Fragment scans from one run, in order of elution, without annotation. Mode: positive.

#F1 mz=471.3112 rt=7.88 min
97.102 | 28
99.091 | 24
105.110 | 15
114.101 | 19
121.099 | 15
127.110 | 19
165.161 | 18
171.957 | 15
172.011 | 15
177.129 | 15
197.974 | 23
217.953 | 18
221.085 | 15
225.177 | 21
248.134 | 14
264.053 | 20
273.001 | 15
304.079 | 13
313.267 | 15
319.110 | 20
338.343 | 17
341.172 | 20
355.226 | 14
361.159 | 14
385.194 | 14
387.268 | 18
387.395 | 13
406.191 | 17
407.152 | 13
407.216 | 16
417.217 | 20
419.767 | 13
453.373 | 19
469.297 | 23
469.367 | 13
471.311 | 100

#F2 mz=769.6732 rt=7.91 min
153.935 | 4
164.982 | 9
167.030 | 4
178.999 | 20
181.981 | 4
184.078 | 5
194.997 | 28
197.002 | 11
198.006 | 4
210.991 | 8
213.007 | 6
214.982 | 5
216.980 | 4
222.025 | 4
229.002 | 5
231.027 | 5
250.078 | 4
255.062 | 5
265.098 | 4
267.084 | 5
269.067 | 3
270.991 | 5
271.138 | 4
279.091 | 4
300.091 | 4
301.207 | 4
316.224 | 6
326.204 | 4
383.280 | 4
402.164 | 5
449.294 | 5
593.982 | 6
598.394 | 3
630.595 | 4
712.576 | 4
769.669 | 100

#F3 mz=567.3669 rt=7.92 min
152.153 | 4
169.048 | 5
206.935 | 4
265.945 | 4
277.177 | 97
278.187 | 20
279.205 | 8
284.928 | 4
310.309 | 7
310.878 | 4
313.183 | 11
327.158 | 52
328.161 | 12
329.171 | 12
351.236 | 5
365.193 | 4
467.362 | 4
547.326 | 4
565.359 | 5
567.370 | 100

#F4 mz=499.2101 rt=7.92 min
115.079 | 4
173.008 | 4
177.007 | 4
187.021 | 12
197.003 | 4
220.046 | 5
226.032 | 6
227.045 | 9
239.115 | 5
240.929 | 7
241.082 | 4
242.990 | 5
256.002 | 5
258.010 | 4
260.022 | 4
265.021 | 5
288.017 | 7
289.020 | 5
304.012 | 100
305.018 | 15
306.025 | 9
314.216 | 6
331.025 | 20
332.022 | 5
333.029 | 6
337.173 | 5
454.188 | 6
460.225 | 5
472.200 | 4
473.206 | 14
474.203 | 6
475.400 | 10
496.357 | 7
496.494 | 7
497.234 | 4
497.274 | 6

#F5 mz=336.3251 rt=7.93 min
95.085 | 76
97.103 | 40
109.103 | 67
113.089 | 21
121.077 | 39
122.104 | 54
125.019 | 29
125.098 | 24
125.129 | 5
149.129 | 16
165.086 | 32
167.184 | 30
175.149 | 23
195.174 | 34
203.111 | 32
207.081 | 26
209.770 | 21
212.203 | 18
213.160 | 23
223.206 | 27
224.201 | 34
226.251 | 39
244.878 | 30
263.240 | 21
267.158 | 18
268.265 | 39
275.273 | 20
277.106 | 29
278.001 | 7
279.259 | 15
291.299 | 29
301.290 | 27
319.243 | 21
319.297 | 100
321.308 | 27

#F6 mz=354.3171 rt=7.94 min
97.100 | 13
99.063 | 8
103.058 | 9
113.076 | 11
147.069 | 10
153.162 | 11
154.140 | 7
181.163 | 8
242.095 | 5
243.186 | 7
249.186 | 12
252.093 | 7
254.209 | 6
274.261 | 3
292.281 | 8
296.278 | 7
297.191 | 10
303.301 | 6
309.320 | 9
311.347 | 10
313.292 | 21
315.821 | 6
317.316 | 6
319.925 | 11
331.300 | 72
332.317 | 20
334.234 | 5
337.309 | 7
338.336 | 8
349.332 | 10
350.318 | 6
352.255 | 7
352.312 | 5
352.343 | 7
354.315 | 100

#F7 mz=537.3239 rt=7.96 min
101.085 | 15
183.122 | 8
196.998 | 7
208.090 | 11
209.061 | 3
223.062 | 7
226.115 | 9
265.025 | 7
282.292 | 8
299.097 | 6
300.096 | 5
308.110 | 9
312.320 | 13
313.174 | 8
315.209 | 5
421.314 | 7
426.780 | 5
449.305 | 7
458.675 | 9
475.299 | 8
489.365 | 3
489.805 | 5
493.275 | 4
497.318 | 9
498.403 | 9
534.251 | 6
534.355 | 10
534.523 | 11
535.374 | 11
535.508 | 10
537.317 | 100

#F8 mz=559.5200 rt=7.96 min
120.993 | 2
123.116 | 5
124.119 | 2
163.069 | 1
185.059 | 1
192.162 | 1
208.078 | 1
211.027 | 2
245.070 | 1
262.101 | 1
280.115 | 1
315.170 | 1
325.062 | 1
359.368 | 1
370.259 | 1
379.224 | 2
389.238 | 1
420.383 | 7
421.383 | 1
422.382 | 1
440.432 | 1
443.262 | 1
444.291 | 1
466.384 | 1
474.319 | 1
486.428 | 15
487.430 | 7
488.442 | 4
489.443 | 1
513.356 | 1
518.349 | 1
523.431 | 1
542.407 | 1
545.384 | 1
557.499 | 1
559.517 | 100

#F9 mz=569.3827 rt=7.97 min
93.071 | 5
187.032 | 3
198.860 | 4
211.051 | 4
223.164 | 4
237.073 | 4
247.135 | 3
250.150 | 5
277.176 | 35
279.191 | 43
280.191 | 4
284.064 | 6
284.921 | 4
313.179 | 7
315.986 | 4
316.944 | 4
327.159 | 7
327.364 | 4
329.175 | 13
354.219 | 4
379.966 | 8
380.218 | 3
380.947 | 4
381.911 | 4
381.944 | 15
382.931 | 4
399.951 | 15
400.953 | 4
449.660 | 4
475.400 | 4
498.432 | 10
531.387 | 3
551.423 | 5
567.280 | 7
567.363 | 61
569.381 | 100

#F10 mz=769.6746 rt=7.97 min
162.974 | 4
164.985 | 9
166.112 | 3
179.001 | 21
180.004 | 3
180.992 | 3
181.071 | 3
194.996 | 12
196.974 | 2
197.984 | 2
198.996 | 6
210.992 | 3
214.007 | 4
215.009 | 4
219.030 | 3
222.046 | 2
229.004 | 10
230.007 | 3
232.989 | 2
236.022 | 5
237.937 | 2
283.163 | 3
284.089 | 3
317.085 | 2
339.299 | 2
410.083 | 2
435.279 | 4
439.332 | 3
449.296 | 2
479.326 | 3
486.288 | 2
520.360 | 3
602.481 | 2
706.009 | 2
766.002 | 2
769.674 | 100

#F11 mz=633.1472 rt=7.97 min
191.007 | 2
207.025 | 2
209.033 | 2
223.062 | 4
224.070 | 1
225.058 | 3
226.057 | 1
227.036 | 2
253.934 | 1
265.021 | 1
267.003 | 2
267.998 | 2
268.995 | 2
281.050 | 2
283.045 | 2
285.010 | 4
287.005 | 3
299.067 | 3
305.248 | 1
355.068 | 3
356.068 | 4
357.070 | 6
358.069 | 5
359.051 | 2
361.034 | 2
371.096 | 6
372.101 | 5
373.100 | 9
374.099 | 4
375.095 | 3
376.100 | 2
431.079 | 2
432.085 | 2
447.110 | 3
447.131 | 3
633.152 | 100

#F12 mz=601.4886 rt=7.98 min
110.069 | 8
164.986 | 9
165.982 | 6
179.001 | 40
194.993 | 5
196.860 | 5
196.952 | 7
196.979 | 8
197.012 | 5
210.990 | 10
213.011 | 10
214.989 | 8
215.002 | 9
215.980 | 6
221.039 | 5
228.999 | 20
256.129 | 6
263.101 | 6
270.999 | 6
281.092 | 6
285.235 | 6
300.011 | 5
311.304 | 7
329.286 | 6
349.201 | 7
436.273 | 8
464.218 | 5
500.282 | 5
513.373 | 5
527.314 | 5
541.313 | 12
565.071 | 6
568.362 | 5
598.360 | 5
599.452 | 22
601.487 | 100

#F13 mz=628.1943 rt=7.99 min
207.029 | 11
223.064 | 39
224.061 | 6
225.043 | 17
250.967 | 6
265.018 | 5
266.997 | 19
267.999 | 5
281.053 | 18
282.052 | 10
285.010 | 16
297.083 | 23
299.061 | 23
300.065 | 4
301.059 | 5
341.020 | 7
343.016 | 4
355.070 | 62
356.070 | 22
357.062 | 10
359.027 | 10
360.029 | 4
371.101 | 100
372.102 | 40
373.099 | 15
429.100 | 6
445.122 | 26
446.118 | 13
447.117 | 6

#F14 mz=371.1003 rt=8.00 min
109.099 | 8
123.117 | 7
203.095 | 8
213.033 | 10
221.979 | 6
239.108 | 8
248.993 | 6
249.162 | 5
251.968 | 9
255.210 | 5
266.992 | 15
268.961 | 6
275.210 | 9
281.068 | 11
285.010 | 17
287.056 | 5
303.011 | 5
313.271 | 8
331.305 | 5
332.298 | 4
355.072 | 100
355.122 | 6
355.279 | 6
356.076 | 15
357.075 | 12
369.264 | 5
369.304 | 6
369.373 | 6
369.394 | 5
371.098 | 18

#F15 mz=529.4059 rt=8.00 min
163.073 | 100
176.102 | 27
177.021 | 19
177.085 | 36
184.072 | 18
197.042 | 20
207.105 | 22
217.149 | 20
223.131 | 22
239.124 | 35
272.138 | 17
287.134 | 18
291.073 | 17
291.160 | 17
347.146 | 38
364.958 | 17
372.254 | 22
391.308 | 28
403.201 | 27
407.308 | 18
421.330 | 55
422.328 | 17
440.358 | 22
458.389 | 18
477.764 | 22
497.380 | 72
498.387 | 34
509.432 | 20
510.387 | 22
515.332 | 38
515.389 | 20
515.759 | 25
526.429 | 55
527.418 | 33
527.455 | 40
529.412 | 17

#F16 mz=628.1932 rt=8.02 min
111.053 | 12
112.046 | 16
113.071 | 30
114.077 | 13
114.089 | 12
165.153 | 16
178.998 | 11
207.033 | 28
220.203 | 14
223.060 | 33
224.062 | 13
225.037 | 24
244.966 | 13
247.114 | 11
248.944 | 13
265.032 | 12
267.005 | 43
267.995 | 12
268.977 | 15
281.048 | 32
297.080 | 12
299.061 | 29
300.072 | 17
339.044 | 11
341.017 | 11
355.070 | 89
356.066 | 31
359.030 | 30
371.099 | 100
372.103 | 30
373.080 | 19
387.179 | 11
445.116 | 24
447.111 | 13
459.257 | 12
482.284 | 11

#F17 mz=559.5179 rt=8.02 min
123.115 | 7
197.035 | 3
269.143 | 3
291.077 | 14
292.081 | 3
345.181 | 3
347.140 | 22
348.145 | 5
375.191 | 4
397.310 | 3
403.202 | 30
404.201 | 4
405.215 | 4
420.381 | 16
421.391 | 5
421.449 | 3
459.265 | 27
459.458 | 3
460.270 | 5
486.429 | 30
487.433 | 13
515.327 | 65
516.336 | 16
559.520 | 100

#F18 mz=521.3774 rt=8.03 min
79.021 | 6
207.034 | 5
215.143 | 6
219.131 | 6
225.089 | 6
227.163 | 7
237.144 | 8
281.116 | 5
293.084 | 4
298.936 | 5
314.166 | 5
316.932 | 4
321.234 | 5
323.212 | 4
340.239 | 4
343.337 | 5
351.154 | 6
377.260 | 4
387.011 | 4
406.208 | 6
406.299 | 5
407.212 | 5
427.377 | 6
430.317 | 5
446.402 | 6
448.729 | 6
478.361 | 7
483.368 | 4
494.743 | 5
501.885 | 6
503.344 | 4
518.434 | 5
519.309 | 8
519.378 | 7
519.483 | 13
521.383 | 100

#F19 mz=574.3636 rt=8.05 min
123.085 | 6
123.114 | 14
146.995 | 6
220.165 | 7
221.150 | 6
230.002 | 7
239.186 | 7
279.192 | 7
283.132 | 5
291.075 | 10
305.201 | 6
316.291 | 7
329.176 | 7
347.144 | 20
348.145 | 14
403.203 | 70
404.204 | 18
434.399 | 7
459.264 | 47
460.273 | 12
473.285 | 6
490.851 | 6
500.453 | 13
513.399 | 7
515.274 | 8
515.329 | 100
516.328 | 31
520.450 | 7
530.429 | 7
534.981 | 6
537.310 | 69
537.464 | 7
539.508 | 8
571.381 | 17
571.519 | 8
572.529 | 14

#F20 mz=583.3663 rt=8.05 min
175.068 | 15
184.069 | 12
185.981 | 13
187.022 | 23
229.145 | 13
269.139 | 23
277.208 | 15
296.327 | 12
311.078 | 21
312.175 | 16
346.278 | 18
348.145 | 13
362.176 | 23
362.236 | 18
393.248 | 10
401.206 | 12
412.310 | 12
439.188 | 12
453.255 | 18
455.261 | 17
459.213 | 11
459.263 | 12
515.330 | 43
516.343 | 9
523.399 | 14
525.290 | 14
539.314 | 22
540.343 | 22
544.979 | 12
545.202 | 22
575.282 | 15
580.528 | 10
581.345 | 32
581.396 | 22
581.473 | 10
583.370 | 100

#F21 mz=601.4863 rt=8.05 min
165.990 | 5
176.984 | 5
178.958 | 5
179.002 | 8
179.988 | 6
181.999 | 5
194.995 | 24
195.993 | 6
196.970 | 5
196.992 | 9
197.013 | 8
198.991 | 5
205.014 | 6
210.983 | 5
213.008 | 6
215.990 | 6
216.979 | 6
219.030 | 5
229.002 | 11
232.008 | 6
238.000 | 5
252.019 | 5
263.091 | 7
281.100 | 9
283.085 | 9
321.117 | 5
355.243 | 6
363.048 | 6
418.279 | 5
555.372 | 6
563.781 | 6
586.422 | 5
599.336 | 7
599.458 | 5
599.548 | 9
601.484 | 100

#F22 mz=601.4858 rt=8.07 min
96.068 | 3
164.988 | 6
165.982 | 4
179.001 | 15
180.984 | 7
194.995 | 4
195.996 | 4
197.010 | 7
198.993 | 3
213.007 | 7
228.999 | 7
229.045 | 3
230.993 | 4
236.018 | 5
247.012 | 4
249.078 | 4
251.125 | 3
264.209 | 5
267.090 | 4
269.088 | 4
277.060 | 5
283.085 | 5
283.250 | 3
312.174 | 4
358.164 | 3
371.231 | 4
414.190 | 3
482.307 | 3
499.287 | 3
543.319 | 4
544.324 | 4
598.394 | 3
598.568 | 16
599.380 | 9
599.561 | 6
601.486 | 100

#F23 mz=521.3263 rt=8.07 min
83.086 | 13
84.954 | 11
109.104 | 13
165.089 | 12
175.074 | 12
185.074 | 11
199.126 | 11
263.275 | 14
266.219 | 11
276.199 | 10
281.117 | 33
281.149 | 10
293.281 | 11
310.278 | 11
312.175 | 23
313.172 | 17
314.160 | 11
318.979 | 10
321.249 | 21
351.196 | 10
351.313 | 18
355.048 | 12
381.255 | 10
405.098 | 11
440.441 | 14
441.382 | 14
442.218 | 11
443.785 | 14
477.308 | 10
479.335 | 11
479.409 | 11
483.208 | 11
483.412 | 10
493.827 | 12
519.426 | 14
521.329 | 100

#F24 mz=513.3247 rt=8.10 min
98.059 | 28
99.074 | 23
128.114 | 19
137.136 | 20
167.182 | 21
179.143 | 20
229.114 | 25
238.086 | 31
241.079 | 30
285.282 | 21
287.146 | 23
289.186 | 28
291.076 | 45
292.079 | 31
299.107 | 22
305.182 | 21
325.144 | 24
325.168 | 25
330.198 | 26
340.291 | 29
343.102 | 20
347.135 | 50
347.172 | 30
357.361 | 23
385.191 | 36
403.206 | 100
404.205 | 24
453.317 | 20
459.265 | 70
460.298 | 22
469.361 | 22
471.133 | 23
499.393 | 24
510.374 | 29
511.316 | 51
511.359 | 96

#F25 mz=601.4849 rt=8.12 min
101.069 | 6
113.073 | 3
164.987 | 16
179.003 | 24
180.003 | 10
180.978 | 9
185.073 | 4
194.998 | 12
197.012 | 3
197.053 | 5
210.990 | 8
213.008 | 8
214.986 | 12
220.023 | 4
229.004 | 15
239.139 | 4
249.073 | 7
261.176 | 4
263.092 | 4
267.092 | 7
268.097 | 5
280.199 | 3
281.098 | 3
299.082 | 8
311.162 | 4
312.170 | 6
313.283 | 3
320.085 | 4
341.193 | 4
439.239 | 4
580.562 | 5
598.361 | 7
598.570 | 12
599.354 | 10
599.563 | 8
601.489 | 100

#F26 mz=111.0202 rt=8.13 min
100.012 | 100
105.994 | 19
111.021 | 70

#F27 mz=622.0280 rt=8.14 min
120.001 | 5
127.113 | 4
153.005 | 5
157.124 | 4
191.963 | 6
194.027 | 4
227.025 | 5
227.925 | 11
248.919 | 5
250.920 | 3
253.054 | 3
274.937 | 5
283.152 | 3
288.937 | 3
292.931 | 4
309.948 | 5
311.953 | 3
331.949 | 6
337.035 | 3
354.939 | 5
377.274 | 4
394.103 | 4
395.965 | 5
413.985 | 3
419.340 | 4
457.992 | 6
477.989 | 8
540.019 | 5
547.310 | 4
559.522 | 4
563.513 | 3
579.393 | 4
619.480 | 4
619.559 | 3
620.418 | 4
622.033 | 100

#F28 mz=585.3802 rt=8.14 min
115.966 | 5
128.081 | 7
137.093 | 6
206.121 | 4
219.984 | 5
226.216 | 5
240.135 | 4
241.141 | 2
243.126 | 4
263.244 | 5
277.195 | 4
278.174 | 5
283.154 | 5
283.190 | 6
293.206 | 4
297.083 | 5
307.193 | 2
331.304 | 5
361.214 | 3
379.164 | 4
385.209 | 3
401.190 | 9
402.206 | 2
426.301 | 3
436.958 | 5
448.413 | 6
528.320 | 3
531.509 | 4
536.269 | 4
565.294 | 5
569.440 | 5
581.436 | 4
582.382 | 2
583.356 | 28
583.573 | 7
585.381 | 100

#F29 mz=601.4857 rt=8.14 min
162.968 | 4
164.987 | 11
165.985 | 4
166.986 | 8
179.001 | 17
179.996 | 10
180.975 | 6
182.959 | 4
184.073 | 8
186.970 | 5
194.997 | 25
197.014 | 10
198.008 | 4
213.005 | 5
214.983 | 4
218.999 | 4
224.030 | 6
229.001 | 9
250.079 | 5
263.091 | 7
267.094 | 6
277.225 | 4
279.229 | 6
281.106 | 7
283.084 | 6
297.101 | 6
319.142 | 5
359.218 | 5
374.232 | 4
397.312 | 6
464.690 | 5
485.251 | 14
485.314 | 4
519.380 | 4
583.354 | 4
601.488 | 100

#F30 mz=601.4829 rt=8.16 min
83.085 | 4
123.115 | 4
164.987 | 10
165.991 | 5
177.087 | 4
179.002 | 30
179.997 | 5
180.979 | 4
194.995 | 8
197.013 | 4
198.991 | 8
210.992 | 4
213.009 | 7
214.006 | 4
215.012 | 3
215.989 | 4
216.981 | 4
228.995 | 3
234.106 | 3
252.017 | 4
260.087 | 4
263.094 | 4
267.090 | 6
279.196 | 4
281.104 | 5
299.079 | 4
307.098 | 4
324.989 | 3
385.259 | 4
400.268 | 3
461.231 | 4
478.337 | 4
598.483 | 3
599.381 | 4
599.572 | 4
601.486 | 100

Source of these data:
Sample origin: Homo sapiens
MS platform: maXis
Extract: methanol-water (4:1)
Clinical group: severe dental caries
Dentition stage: Primary
Method: C18 reverse phase, ESI positive, maXis
Material: saliva
Dataset: Children Saliva
